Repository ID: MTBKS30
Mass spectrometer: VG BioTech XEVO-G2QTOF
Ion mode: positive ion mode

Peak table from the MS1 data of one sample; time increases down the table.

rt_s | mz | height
489 | 169.978 | 1.9e2
489 | 149.930 | 1.4e2
490 | 139.987 | 2.7e2
490 | 182.965 | 1.6e2
490 | 165.982 | 1.1e2
490 | 195.992 | 1.6e2
490 | 163.038 | 1.1e2
491 | 113.016 | 2.3e2
491 | 281.252 | 2.1e2
491 | 147.927 | 1.3e2
491 | 140.998 | 1.1e2
491 | 171.147 | 1.5e2
491 | 110.023 | 1.4e2
491 | 190.958 | 1.4e2
491 | 140.993 | 1.2e2
491 | 154.992 | 1.2e2
491 | 213.183 | 1.2e2
492 | 142.123 | 1.9e2
492 | 453.262 | 1.6e2
493 | 325.238 | 2.3e2
493 | 128.951 | 1.5e2
493 | 251.200 | 1.4e2
493 | 182.959 | 1.1e2
493 | 251.189 | 1.1e2
493 | 112.519 | 1.8e2
493 | 163.039 | 1.3e2
494 | 233.186 | 1.1e2
494 | 147.931 | 1.5e2
494 | 110.022 | 2.1e2
494 | 153.127 | 1.7e2
494 | 186.953 | 1.1e2
495 | 186.980 | 2.7e2
495 | 113.018 | 2.6e2
495 | 109.521 | 1.2e2
495 | 295.231 | 1.1e2
495 | 223.987 | 2.1e2
495 | 163.037 | 1.4e2
496 | 139.988 | 2.7e2
496 | 91.505 | 2.0e2
496 | 102.034 | 2.0e2
